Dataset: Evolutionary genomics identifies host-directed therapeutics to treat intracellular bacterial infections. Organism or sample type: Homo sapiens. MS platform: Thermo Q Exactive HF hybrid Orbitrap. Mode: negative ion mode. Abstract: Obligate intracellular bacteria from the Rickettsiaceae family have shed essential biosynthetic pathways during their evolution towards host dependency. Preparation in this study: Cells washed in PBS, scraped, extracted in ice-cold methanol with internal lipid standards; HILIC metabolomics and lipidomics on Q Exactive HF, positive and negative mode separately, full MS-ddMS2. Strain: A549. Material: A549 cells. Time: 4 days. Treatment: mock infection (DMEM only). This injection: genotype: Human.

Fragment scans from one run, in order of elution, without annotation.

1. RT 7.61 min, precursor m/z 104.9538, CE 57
[50.2879, 930]; [53.9243, 921]; [65.4154, 831]; [66.2458, 823]; [68.3551, 941]; [77.4956, 923]; [89.0867, 863]; [98.1186, 1000].

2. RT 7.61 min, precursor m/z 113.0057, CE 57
[57.0128, 627]; [68.7240, 705]; [75.5945, 678]; [84.3094, 681]; [84.9906, 1000]; [105.9588, 638].

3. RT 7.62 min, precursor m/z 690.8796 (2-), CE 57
[112.9856, 1000]; [180.9731, 148]; [248.9607, 337]; [316.9483, 346]; [384.9348, 191]; [452.9222, 148]; [520.9100, 123]; [588.8959, 55].

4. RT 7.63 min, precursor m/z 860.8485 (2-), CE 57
[119.2701, 31]; [147.0225, 37]; [180.9728, 447]; [248.9605, 638]; [316.9476, 1000]; [384.8828, 57]; [384.9354, 846]; [452.8571, 59]; [452.9229, 680]; [520.9085, 438]; [588.8968, 254]; [656.8860, 166]; [724.8719, 98]; [792.8547, 68]; [1309.9941, 41].

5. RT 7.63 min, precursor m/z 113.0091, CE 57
[53.2535, 1000]; [54.8536, 861]; [59.7980, 858]; [59.8422, 798]; [62.7934, 845]; [66.7590, 997]; [73.1870, 807]; [92.0062, 855].

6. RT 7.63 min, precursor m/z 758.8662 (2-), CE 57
[112.9856, 1000]; [180.9733, 146]; [218.0924, 61]; [248.9610, 308]; [302.7010, 35]; [316.9480, 264]; [384.9355, 209]; [424.0477, 31]; [452.9247, 160]; [520.9112, 135]; [588.8972, 107]; [656.8812, 65]; [724.8715, 45].

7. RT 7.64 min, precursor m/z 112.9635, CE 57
[68.9957, 145]; [84.9907, 1000].

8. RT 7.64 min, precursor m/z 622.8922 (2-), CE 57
[112.9854, 1000]; [154.7050, 123]; [180.9721, 232]; [221.1555, 98]; [248.9611, 508]; [267.1935, 88]; [316.9476, 366]; [383.9025, 102]; [384.9352, 215]; [452.9175, 122].

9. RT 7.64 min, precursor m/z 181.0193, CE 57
[112.9856, 1000].

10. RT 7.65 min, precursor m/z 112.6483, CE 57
[56.1193, 572]; [84.9906, 1000]; [107.9605, 672].

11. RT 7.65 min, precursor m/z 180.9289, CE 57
[112.9856, 1000].

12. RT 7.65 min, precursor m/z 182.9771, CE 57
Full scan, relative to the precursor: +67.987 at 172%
[56.1307, 302]; [59.4922, 280]; [60.8345, 306]; [112.9853, 750]; [114.9897, 1000]; [123.5719, 314]; [126.6461, 318].

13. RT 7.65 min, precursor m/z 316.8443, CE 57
[112.9856, 1000]; [180.9730, 109].

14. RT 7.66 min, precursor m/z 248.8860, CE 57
[112.9856, 1000].

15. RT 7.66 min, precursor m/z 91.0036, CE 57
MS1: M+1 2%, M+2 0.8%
[52.6434, 895]; [56.5679, 747]; [59.4097, 822]; [59.7834, 1000].

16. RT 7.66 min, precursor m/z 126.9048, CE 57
[62.3984, 29]; [65.3200, 26]; [68.9062, 25]; [71.1344, 29]; [82.3668, 26]; [118.4508, 29]; [121.4146, 35]; [126.9049, 1000].

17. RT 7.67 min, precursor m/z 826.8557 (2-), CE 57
[180.9726, 405]; [198.0650, 88]; [248.9608, 1000]; [316.9469, 606]; [327.2175, 91]; [384.9364, 480]; [452.9232, 595]; [520.9086, 445]; [588.8974, 323]; [656.8873, 298]; [724.8735, 230]; [732.2692, 91]; [792.8638, 123]; [860.8456, 101].

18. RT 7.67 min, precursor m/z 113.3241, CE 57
[72.1487, 665]; [72.5997, 691]; [84.9906, 1000]; [104.7730, 837].

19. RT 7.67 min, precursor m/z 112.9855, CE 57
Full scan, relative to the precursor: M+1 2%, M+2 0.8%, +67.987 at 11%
[51.8366, 884]; [57.3812, 935]; [82.6590, 981]; [87.2861, 1000].

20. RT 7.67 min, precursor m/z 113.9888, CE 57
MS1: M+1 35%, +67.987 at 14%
[59.1133, 855]; [65.0314, 809]; [97.4999, 931]; [103.2925, 1000]; [104.9251, 972].

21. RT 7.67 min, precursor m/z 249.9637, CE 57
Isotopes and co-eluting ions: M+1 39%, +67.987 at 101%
[79.8710, 41]; [93.7107, 48]; [97.4143, 42]; [112.9856, 1000]; [113.9889, 989]; [189.4801, 38].

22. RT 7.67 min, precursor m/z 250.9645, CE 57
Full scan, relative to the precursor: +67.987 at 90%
[78.1018, 147]; [90.0400, 151]; [98.9676, 150]; [99.0375, 146]; [112.9854, 1000]; [114.9898, 881].

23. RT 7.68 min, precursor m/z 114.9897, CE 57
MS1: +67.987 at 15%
[59.7018, 867]; [72.8247, 833]; [79.9821, 1000]; [87.1693, 933]; [87.2171, 857]; [104.1675, 826].

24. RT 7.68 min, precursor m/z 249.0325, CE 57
[112.9856, 1000].

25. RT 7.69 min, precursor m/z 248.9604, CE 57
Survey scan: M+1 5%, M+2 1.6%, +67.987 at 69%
[112.9856, 1000].

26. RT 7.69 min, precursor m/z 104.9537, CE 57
[81.3933, 1000]; [85.0767, 930].

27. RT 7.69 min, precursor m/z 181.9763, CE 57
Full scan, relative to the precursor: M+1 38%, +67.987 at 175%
[84.7047, 164]; [93.5883, 188]; [112.9855, 465]; [113.9890, 1000].

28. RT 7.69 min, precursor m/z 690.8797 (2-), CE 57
[112.9856, 1000]; [180.9731, 145]; [248.9610, 292]; [316.9483, 227]; [384.9351, 173]; [452.9205, 134]; [520.9096, 101]; [588.9004, 41].

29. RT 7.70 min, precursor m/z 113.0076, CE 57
[67.8853, 671]; [76.8700, 686]; [84.9907, 1000]; [90.7030, 659].

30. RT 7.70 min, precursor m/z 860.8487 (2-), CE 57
[123.7932, 38]; [174.5182, 33]; [180.9726, 365]; [201.8360, 36]; [219.0928, 32]; [248.9603, 676]; [277.7036, 31]; [302.6820, 78]; [302.7147, 37]; [316.9478, 1000]; [384.9353, 755]; [417.6506, 38]; [452.9234, 724]; [520.9109, 383]; [522.6722, 40]; [588.8984, 194]; [656.8820, 130]; [724.8729, 147]; [792.8600, 73]; [1608.1808, 38].

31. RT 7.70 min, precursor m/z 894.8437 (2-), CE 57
[180.9729, 462]; [248.9600, 1000]; [316.9472, 644]; [384.9364, 362]; [452.9214, 287]; [520.9116, 391]; [588.9019, 431]; [656.8884, 372]; [724.8677, 370]; [792.8621, 373]; [826.9492, 80]; [860.8472, 266]; [928.8272, 146]; [1511.7061, 87].

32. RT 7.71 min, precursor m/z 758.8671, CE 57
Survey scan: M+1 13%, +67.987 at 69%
[112.9856, 1000]; [180.9727, 149]; [248.9604, 314]; [253.9417, 53]; [316.9469, 279]; [384.9345, 172]; [452.9236, 66]; [520.9086, 95].

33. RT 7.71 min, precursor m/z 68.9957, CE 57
[114.0265, 871]; [118.2985, 999]; [153.2089, 801]; [189.4695, 1000]; [197.0416, 963]; [197.0627, 916]; [201.0074, 848]; [311.4279, 843]; [865.3982, 999].

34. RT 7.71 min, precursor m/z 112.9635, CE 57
[67.2092, 265]; [68.2374, 252]; [71.5317, 298]; [84.9907, 1000]; [88.5604, 340]; [107.4873, 293].

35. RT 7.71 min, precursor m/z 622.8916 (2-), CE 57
[98.8640, 98]; [104.9227, 94]; [112.9855, 1000]; [125.9333, 105]; [141.4936, 105]; [154.7060, 99]; [180.9721, 166]; [213.5655, 94]; [238.5800, 116]; [248.9611, 226]; [316.9482, 251]; [384.9308, 111]; [415.1902, 93]; [511.1011, 100]; [511.2014, 91]; [591.8137, 102]; [673.9332, 105]; [1186.4004, 112].

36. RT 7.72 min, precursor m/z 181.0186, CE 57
[112.9856, 1000].

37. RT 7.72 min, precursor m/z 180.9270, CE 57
[112.9856, 1000].

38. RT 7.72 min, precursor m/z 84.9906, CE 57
[59.4421, 1000]; [62.1188, 941]; [65.1570, 831].

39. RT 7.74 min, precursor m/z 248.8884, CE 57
[112.9855, 1000].

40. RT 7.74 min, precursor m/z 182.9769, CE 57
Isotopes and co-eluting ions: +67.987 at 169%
[74.9887, 251]; [112.9853, 290]; [114.9898, 1000]; [145.1761, 214].

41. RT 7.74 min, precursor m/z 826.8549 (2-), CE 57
[125.3313, 86]; [180.9723, 439]; [186.0790, 89]; [220.6458, 96]; [248.9607, 1000]; [264.1482, 89]; [316.9474, 752]; [323.9374, 82]; [327.5596, 84]; [384.9338, 539]; [452.9225, 564]; [520.9094, 449]; [588.8996, 482]; [656.8883, 374]; [724.8698, 262]; [1141.7930, 126].

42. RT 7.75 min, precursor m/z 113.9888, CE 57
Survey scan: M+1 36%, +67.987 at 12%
[50.9114, 892]; [56.3007, 860]; [58.2583, 994]; [59.3996, 1000]; [73.8591, 956]; [76.3353, 914]; [77.7281, 978].

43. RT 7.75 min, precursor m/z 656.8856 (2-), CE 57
[112.9856, 1000]; [180.9727, 100]; [248.9605, 588]; [316.9478, 485]; [384.9354, 178]; [452.9224, 58].

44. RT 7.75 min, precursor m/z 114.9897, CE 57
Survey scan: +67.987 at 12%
[65.1131, 757]; [69.8061, 774]; [93.5816, 1000].

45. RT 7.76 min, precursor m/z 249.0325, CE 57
[112.9856, 1000].

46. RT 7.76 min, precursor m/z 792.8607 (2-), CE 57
[112.9856, 1000]; [180.9729, 112]; [248.9607, 270]; [316.9477, 291]; [384.9352, 315]; [452.9229, 162]; [520.9113, 92]; [588.8930, 46]; [656.8857, 33].

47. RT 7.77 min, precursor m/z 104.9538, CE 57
[73.3730, 1000]; [75.8215, 948]; [102.5687, 991].

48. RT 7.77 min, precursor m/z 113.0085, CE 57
[70.7051, 653]; [77.3811, 780]; [81.5924, 659]; [84.9902, 1000]; [95.0641, 610]; [95.7531, 645].

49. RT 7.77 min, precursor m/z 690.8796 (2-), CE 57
[112.9855, 1000]; [180.9728, 168]; [248.9608, 316]; [316.9475, 261]; [384.9350, 199]; [452.9243, 124]; [520.9135, 68]; [537.8698, 31]; [545.2390, 36]; [588.9006, 63].

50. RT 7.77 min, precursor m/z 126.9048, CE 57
[51.6619, 22]; [92.6664, 23]; [106.0452, 25]; [126.9048, 1000].

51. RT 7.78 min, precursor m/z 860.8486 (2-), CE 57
[159.1083, 39]; [180.9733, 360]; [194.1819, 35]; [248.9605, 703]; [316.9478, 1000]; [384.9350, 787]; [452.9231, 790]; [520.9091, 381]; [588.8983, 218]; [656.8829, 155]; [724.8763, 91]; [792.8543, 61].

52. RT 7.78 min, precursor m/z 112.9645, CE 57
[51.5397, 494]; [56.4787, 537]; [63.8783, 528]; [84.9905, 1000].

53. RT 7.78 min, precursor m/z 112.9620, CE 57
[51.5187, 792]; [62.8731, 884]; [65.8965, 849]; [72.5459, 903]; [94.4503, 820]; [104.9239, 1000]; [110.6230, 875].

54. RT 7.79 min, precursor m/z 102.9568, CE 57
[65.7136, 1000]; [67.3772, 954]; [69.6275, 972].

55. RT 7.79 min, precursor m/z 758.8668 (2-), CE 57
[112.9856, 1000]; [180.9734, 175]; [248.9605, 292]; [316.9469, 241]; [384.9360, 147]; [452.9238, 129]; [520.9086, 128]; [588.8991, 122]; [656.8885, 56]; [724.8732, 40]; [1103.0470, 33].

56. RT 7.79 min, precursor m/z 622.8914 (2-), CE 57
[112.9854, 1000]; [150.8291, 127]; [180.9730, 207]; [248.9609, 277]; [256.3293, 112]; [316.9487, 282]; [593.1652, 111]; [732.5664, 116].

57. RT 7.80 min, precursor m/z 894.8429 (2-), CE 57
[126.3179, 84]; [171.0701, 76]; [180.9729, 515]; [188.9978, 85]; [207.3356, 94]; [222.0864, 72]; [248.9606, 1000]; [316.9486, 556]; [384.9353, 239]; [452.9224, 349]; [520.9109, 361]; [588.8962, 314]; [656.8840, 422]; [724.8759, 261]; [792.8647, 202]; [860.8470, 185]; [1755.2389, 103].

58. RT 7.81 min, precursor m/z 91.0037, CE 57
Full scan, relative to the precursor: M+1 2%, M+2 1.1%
[86.5006, 1000].

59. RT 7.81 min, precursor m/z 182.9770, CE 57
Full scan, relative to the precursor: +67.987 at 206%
[53.8986, 264]; [55.7691, 299]; [62.1217, 300]; [63.3630, 256]; [89.6751, 330]; [102.2751, 271]; [112.9858, 518]; [114.9899, 1000].

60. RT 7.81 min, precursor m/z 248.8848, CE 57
[112.9856, 1000].

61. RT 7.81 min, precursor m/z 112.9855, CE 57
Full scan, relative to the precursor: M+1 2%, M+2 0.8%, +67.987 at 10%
[67.5476, 838]; [76.8607, 844]; [96.8124, 1000]; [100.8049, 816].

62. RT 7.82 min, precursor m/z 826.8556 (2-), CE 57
[119.2726, 84]; [161.1222, 94]; [170.4735, 96]; [180.9727, 584]; [215.1021, 71]; [221.2600, 77]; [248.9605, 1000]; [316.9464, 533]; [384.9349, 347]; [418.6717, 93]; [452.9224, 444]; [520.9130, 379]; [588.8987, 421]; [656.8864, 307]; [724.8704, 155]; [792.8566, 157]; [1124.5247, 83]; [1489.8528, 92].

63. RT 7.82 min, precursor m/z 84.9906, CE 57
[59.9310, 891]; [62.0127, 872]; [70.0902, 712]; [75.0137, 1000]; [76.9331, 760]; [83.0597, 767].
